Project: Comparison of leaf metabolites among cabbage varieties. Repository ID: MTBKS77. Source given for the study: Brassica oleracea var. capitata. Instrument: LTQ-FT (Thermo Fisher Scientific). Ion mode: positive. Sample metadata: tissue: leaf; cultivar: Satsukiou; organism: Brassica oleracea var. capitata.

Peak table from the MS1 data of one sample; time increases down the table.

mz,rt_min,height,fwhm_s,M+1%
609.281,5.08,2.5e6,9,28
810.416,5.08,1.1e6,8,84
308.000,5.08,9.7e5,6,1
1101.700,5.08,4.2e5,9,71
311.995,5.08,2.4e5,6,20
810.399,5.08,2.3e5,8,82
810.374,5.08,2.0e5,8,83
307.998,5.08,1.7e5,6,-
376.038,5.08,1.5e5,11,12
540.612,5.08,1.2e5,8,80
265.954,5.08,1.0e5,8,-
818.414,5.08,1.0e5,8,108
304.641,5.08,8.1e4,9,20
1217.558,5.08,8.0e4,11,72
625.276,5.08,7.1e4,9,34
309.004,5.11,1.2e5,11,-
267.951,5.11,9.6e4,9,-
308.001,5.13,7.7e5,5,1
810.417,5.29,4.7e5,7,80
378.035,5.55,7.3e4,24,-
609.282,5.68,3.7e6,7,29
810.418,5.68,1.5e6,7,85
308.001,5.68,1.4e6,7,13
1101.703,5.68,5.0e5,7,65
810.401,5.68,2.2e5,7,81
311.001,5.68,1.9e5,6,-
376.039,5.68,1.8e5,9,18
304.642,5.68,1.5e5,9,-
265.954,5.68,1.3e5,7,-
267.951,5.68,1.3e5,7,-
818.417,5.68,1.2e5,7,79
625.278,5.68,9.4e4,7,29
236.184,5.68,8.7e4,14,-
308.002,5.73,4.4e5,10,-
235.180,5.78,3.2e5,15,9
267.951,5.78,7.4e4,5,-
309.991,5.78,7.3e4,7,-
235.182,6.15,7.5e5,12,-
376.044,6.15,5.1e5,12,-
609.268,6.15,1.1e5,10,41
376.041,6.15,1.0e5,12,29
609.303,6.15,8.4e4,12,-
162.557,6.21,1.1e5,5,18
360.149,6.21,8.2e4,5,-
162.555,6.21,8.2e4,7,-
325.101,6.21,6.0e4,5,-
325.117,6.27,2.2e5,10,-
427.095,6.27,7.0e4,9,-
325.120,6.30,7.7e4,10,-
380.031,6.30,6.1e4,14,-
381.079,6.35,3.4e5,13,15
494.153,6.38,1.9e5,29,25
276.117,6.38,1.0e5,8,-
276.114,6.38,7.3e4,8,-
276.119,6.40,4.7e5,8,-
618.235,6.40,3.7e5,8,22
235.181,6.40,9.0e4,6,-
543.132,6.40,6.8e4,12,-
458.186,6.43,4.5e5,7,21
522.202,6.43,1.2e5,9,-
360.146,6.43,6.5e4,19,-
1386.495,6.43,6.0e4,11,-
458.173,6.43,6.0e4,9,-
458.181,6.43,6.0e4,7,-
490.176,6.46,3.3e5,11,11
1044.382,6.46,1.4e5,12,37
685.239,6.46,1.2e5,11,-
343.123,6.46,7.2e4,12,-
360.141,6.46,7.0e4,20,-
360.150,6.50,4.9e5,22,19
702.266,6.50,2.9e5,15,25
503.208,6.50,6.9e4,11,19
1065.311,6.50,6.4e4,14,32
264.071,6.53,4.1e5,12,15
723.195,6.53,1.8e5,19,23
489.192,6.53,1.1e5,19,23
606.187,6.53,8.3e4,11,-
264.069,6.53,7.7e4,12,-
264.066,6.53,7.2e4,12,-
504.192,6.55,4.2e5,9,23
381.079,6.55,3.3e5,20,-
677.180,6.55,1.1e5,8,26
335.064,6.58,8.0e4,7,-
623.214,6.58,7.7e4,10,-
235.180,6.61,1.4e5,23,21
380.032,6.61,8.8e4,26,-
325.113,6.64,1.2e5,12,-
522.202,6.67,9.6e4,9,-
242.087,6.76,1.2e5,11,-
263.016,6.76,1.1e5,14,-
242.087,6.81,1.3e5,14,-
424.040,6.84,9.1e5,6,-
344.083,6.84,5.1e5,6,-
461.996,6.84,2.0e5,12,-
541.118,6.91,1.3e6,8,-
308.091,6.91,7.1e5,8,15
159.113,6.91,5.3e5,8,-
477.120,6.91,4.0e5,7,-
249.125,6.91,1.9e5,7,-
308.088,6.91,1.7e5,8,10
308.084,6.91,1.1e5,10,-
159.112,6.91,1.0e5,8,-
159.113,6.91,1.0e5,8,-
159.111,6.91,9.9e4,8,-
249.122,6.95,1.0e5,8,-
235.180,7.18,1.5e5,28,-
235.180,7.39,1.6e5,176,23
380.032,7.48,8.7e4,184,-
378.031,7.60,6.5e4,637,-
210.061,7.99,1.2e5,33,-
210.061,8.18,7.6e4,11,-
308.091,10.05,1.4e6,8,-
308.088,10.05,4.1e5,8,-
308.085,10.05,3.0e5,8,-
377.068,10.08,2.8e5,8,10
280.085,10.08,9.2e4,5,-
210.061,10.27,2.2e5,11,5
402.087,10.27,1.2e5,13,16
437.972,10.29,7.1e4,14,-
210.061,10.32,1.9e5,8,6
235.180,10.48,1.4e5,30,22
259.092,10.83,7.5e4,10,15
332.134,10.85,6.4e4,10,-
235.180,10.91,1.4e5,44,27
380.032,10.91,8.9e4,64,17
1118.721,10.91,8.9e4,106,-
307.083,11.25,8.0e4,16,21
173.128,11.71,1.2e5,22,10
173.129,11.77,9.6e4,9,12
380.032,11.97,7.7e4,61,-
173.128,12.09,6.6e5,11,14
173.126,12.09,1.4e5,11,-
173.129,12.09,9.9e4,13,-
173.127,12.13,1.3e5,11,-
132.102,12.13,8.5e4,11,-
263.142,12.16,2.5e5,14,10
263.140,12.16,8.1e4,11,31
182.081,12.22,1.1e5,7,-
369.129,12.22,6.3e4,7,-
223.108,12.24,1.1e5,7,-
235.180,12.27,1.6e5,75,19
173.128,12.49,3.0e5,9,-
173.128,12.56,4.4e5,9,10
173.126,12.56,9.3e4,9,-
173.127,12.56,8.5e4,12,-
609.256,12.59,8.1e4,414,-
235.180,12.79,1.6e5,16,16
323.069,12.82,7.1e4,5,27
206.102,12.88,6.2e4,13,-
342.140,12.94,7.3e4,8,-
235.180,13.05,1.6e5,21,-
380.032,13.74,9.0e4,96,22
325.139,13.76,6.0e5,10,15
325.137,13.76,1.2e5,10,-
235.180,14.03,1.9e5,52,24
380.032,14.09,9.6e4,32,-
235.180,14.17,1.8e5,11,-
235.180,14.45,2.0e5,23,21
482.089,14.54,9.5e4,17,12
385.106,14.57,6.7e4,14,21
166.086,14.68,4.0e5,8,9
207.111,14.68,9.3e4,14,14
166.084,14.68,8.4e4,8,14
207.114,14.68,7.9e4,12,-
207.113,14.70,6.2e5,10,16
207.110,14.70,1.1e5,11,12
166.085,14.70,7.2e4,10,-
166.086,14.73,3.1e5,8,12
630.141,14.76,1.2e5,16,22
471.103,14.81,9.2e4,10,-
482.089,14.83,2.2e5,10,13
385.106,14.83,1.5e5,12,-
429.132,14.92,7.0e4,6,-
220.118,15.12,7.0e4,9,-
354.078,15.21,2.5e5,11,10
235.180,15.28,2.1e5,44,23
235.181,15.73,2.0e5,9,-
609.280,15.79,5.0e5,604,-
235.181,15.89,2.2e5,9,24
810.414,16.09,2.0e5,407,40
235.180,16.12,2.4e5,58,22
392.148,16.12,1.5e5,12,13
610.283,16.12,1.5e5,602,-
380.032,16.43,1.2e5,185,-
378.035,16.46,3.8e5,624,-
356.105,16.48,6.2e4,6,-
448.193,16.51,2.0e5,10,-
355.102,16.59,9.2e5,11,19
235.180,16.59,2.5e5,24,-
355.099,16.59,1.6e5,11,-
355.094,16.59,1.3e5,11,17
726.224,16.59,1.3e5,11,33
372.128,16.59,6.8e4,12,21
1118.721,16.75,1.3e5,28,73
810.916,16.93,1.8e5,404,-
377.041,16.93,7.0e4,274,-
483.121,17.05,2.1e5,24,-
449.068,17.08,1.7e5,10,12
670.184,17.13,1.6e5,12,23
931.183,17.13,1.2e5,19,32
246.124,17.13,1.2e5,10,-
857.248,17.13,9.1e4,10,-
653.130,17.13,8.8e4,10,25
466.088,17.13,7.1e4,22,-
466.095,17.16,8.7e5,19,16
653.158,17.16,7.5e5,10,28
205.097,17.16,2.1e5,12,11
914.156,17.16,1.9e5,16,32
1021.263,17.16,1.4e5,8,46
897.130,17.16,9.9e4,10,26
817.156,17.16,9.7e4,14,43
817.129,17.16,8.8e4,14,38
1118.245,17.16,8.1e4,10,43
1101.220,17.16,7.7e4,10,45
1265.233,17.16,7.5e4,10,43
573.201,17.16,6.1e4,10,36
369.111,17.19,1.2e6,16,16
817.173,17.19,5.9e5,14,34
1101.696,17.19,2.4e5,17,69
369.108,17.19,2.0e5,16,16
369.102,17.19,1.8e5,16,19
834.200,17.19,1.2e5,16,40
235.180,17.39,2.4e5,12,-
380.032,17.42,1.1e5,8,-
566.207,17.55,2.0e5,11,33
702.296,17.63,1.4e5,11,-
235.180,17.75,2.6e5,23,-
235.180,18.18,2.7e5,31,23
386.050,18.21,1.7e5,10,-
380.032,18.23,1.3e5,49,-
339.107,18.33,3.9e5,11,24
339.104,18.33,7.4e4,11,-
355.102,18.36,1.3e5,13,15
441.099,18.42,7.2e4,11,13
380.032,18.47,1.3e5,30,18
318.156,18.51,4.2e5,9,12
318.153,18.51,6.8e4,9,27
318.149,18.51,6.4e4,9,29
378.035,18.54,4.0e5,86,-
373.113,18.54,8.5e4,9,-
235.180,18.57,2.6e5,24,25
700.281,18.59,8.4e4,8,-
399.127,18.62,6.8e4,12,18
399.122,18.66,9.0e5,12,18
877.194,18.66,2.1e5,10,45
974.177,18.66,1.5e5,9,32
399.119,18.66,1.4e5,13,-
479.079,18.66,1.4e5,12,15
399.111,18.66,1.2e5,12,15
1087.353,18.66,6.6e4,12,54
496.105,18.69,9.4e5,12,18
513.132,18.69,1.7e5,10,16
991.203,18.69,9.8e4,10,35
470.105,18.88,8.9e4,6,-
457.127,18.91,1.0e5,9,17
387.128,18.94,9.5e4,11,-
369.118,18.94,8.7e4,9,-
613.126,19.00,8.7e4,8,-
470.165,19.00,8.6e4,10,-
487.192,19.00,7.6e4,10,-
235.180,19.10,2.7e5,38,-
332.171,19.10,7.7e4,7,-
663.213,19.16,1.3e5,7,45
904.308,19.16,1.0e5,7,44
404.155,19.34,2.6e5,10,14
790.276,19.34,8.3e4,8,-
556.105,19.37,3.3e5,7,19
379.038,19.37,6.3e4,421,-
236.184,19.40,6.5e4,33,-
387.201,19.46,3.0e5,8,-
235.180,19.54,2.9e5,12,-
379.038,19.73,6.6e4,56,-
235.180,19.91,2.9e5,29,22
236.184,20.36,6.6e4,39,-
341.134,20.46,7.9e4,10,-
251.085,20.50,1.4e5,8,-
235.180,20.56,3.1e5,36,-
379.038,20.86,6.3e4,52,-
235.180,20.98,3.0e5,15,-
437.149,21.00,4.9e5,9,-
869.271,21.11,8.6e4,10,34
202.089,21.11,6.1e4,12,-
235.180,21.55,3.2e5,33,22
379.038,21.61,6.1e4,22,-
380.032,21.75,1.4e5,190,-
235.180,22.06,3.1e5,29,23
235.180,22.27,3.1e5,12,-
235.180,22.45,3.3e5,26,2
380.032,22.51,1.4e5,43,-
236.184,22.54,7.6e4,67,-
496.131,22.71,4.7e5,9,21
236.184,22.71,6.5e4,9,-
235.180,22.84,3.3e5,22,-
380.032,22.84,1.3e5,21,22
394.113,22.90,7.1e4,7,24
306.097,22.92,5.1e5,10,15
323.123,22.92,4.5e5,14,19
628.213,22.92,2.5e5,10,31
611.187,22.92,1.2e5,8,38
306.094,22.92,1.0e5,11,15
323.121,22.92,9.2e4,14,-
306.091,22.92,7.9e4,10,17
323.117,22.92,6.4e4,14,-
914.370,22.95,1.0e5,14,54
411.139,22.95,6.9e4,14,-
378.035,23.23,4.7e5,277,-
235.180,23.23,3.4e5,38,-
531.170,23.30,1.5e6,11,24
772.266,23.30,5.4e5,11,37
772.227,23.30,8.8e4,11,37
772.250,23.30,8.1e4,11,34
1061.334,23.30,6.7e4,8,-
353.134,23.39,1.3e5,9,-
336.107,23.39,1.1e5,7,-
236.184,23.53,7.3e4,51,-
742.255,23.61,3.7e5,9,32
501.160,23.64,6.2e5,9,22
235.180,23.84,3.5e5,12,-
366.175,23.94,8.2e4,8,-
531.170,24.08,9.0e4,9,23
235.180,24.17,3.6e5,21,21
457.206,24.22,8.7e4,11,-
235.180,24.59,3.4e5,25,20
526.142,24.98,6.3e4,9,-
236.184,25.01,8.0e4,33,-
469.353,25.04,6.2e4,193,-
737.228,25.21,9.2e5,10,40
235.180,25.21,3.7e5,30,21
978.323,25.21,1.9e5,10,51
737.193,25.21,1.3e5,10,37
377.041,25.27,9.5e4,491,-
619.276,25.41,9.2e4,10,36
707.218,25.54,5.2e5,9,36
948.313,25.54,1.5e5,12,47
707.186,25.54,6.7e4,12,31
737.228,25.57,8.5e4,16,42
235.180,25.60,3.5e5,23,-
810.398,25.68,6.2e4,307,-
707.217,25.92,8.6e4,11,33
235.180,26.05,3.7e5,20,21
236.184,26.29,7.8e4,21,-
379.038,26.50,7.1e4,303,-
235.180,26.54,3.6e5,25,22
737.228,26.68,8.1e4,8,39
235.180,26.86,3.5e5,16,-
235.180,27.15,3.7e5,20,-
236.184,27.25,8.3e4,87,-
380.032,27.53,1.6e5,293,-
469.353,27.64,6.3e4,136,-
236.184,27.67,6.7e4,12,-
235.176,27.98,6.4e4,48,-
235.180,28.16,3.8e5,35,-
380.032,28.34,1.7e5,40,17
235.180,28.37,3.8e5,23,22
810.917,28.47,2.1e5,1734,-
235.180,28.74,3.8e5,16,-
811.418,28.85,9.8e4,1558,-
235.180,28.92,3.7e5,13,-
379.038,29.19,7.7e4,220,-
235.180,29.22,4.0e5,27,22
236.184,29.43,8.8e4,22,-
235.180,29.61,3.8e5,27,-
236.184,29.89,8.7e4,40,-
469.353,30.07,6.2e4,24,-
235.180,30.10,3.8e5,25,-
810.415,30.10,2.5e5,1561,-
609.256,30.43,8.3e4,1479,-
236.184,30.43,8.2e4,24,-
236.184,30.67,8.8e4,46,-
469.353,30.92,7.2e4,40,-
236.184,30.92,6.7e4,13,-
236.184,31.37,8.1e4,17,-
236.184,31.44,7.7e4,10,-
236.184,31.53,8.2e4,19,-
235.180,31.70,3.9e5,21,-
236.184,31.86,7.8e4,23,-
236.184,32.05,8.4e4,42,-
235.180,32.18,3.9e5,37,3
380.032,32.18,1.7e5,231,19
540.946,32.18,7.1e4,273,-
469.353,32.18,7.0e4,72,-
235.180,32.82,4.0e5,37,-
469.353,32.95,8.8e4,48,-
236.184,32.95,8.4e4,10,-
236.184,33.02,9.7e4,37,-
380.032,33.05,1.6e5,52,20
380.032,33.21,1.6e5,10,21
235.180,33.24,4.1e5,18,-
235.180,33.66,4.0e5,18,23
380.032,33.70,1.6e5,31,25
316.284,33.79,1.8e5,9,15
726.359,33.79,1.4e5,270,-
235.180,33.91,4.1e5,13,3
380.032,33.98,1.6e5,29,-
469.353,33.98,7.6e4,99,-
235.180,34.08,4.1e5,12,22
379.038,34.40,8.8e4,178,-
236.184,34.76,9.6e4,28,-
469.353,34.76,6.3e4,19,-
380.032,34.89,1.7e5,46,-
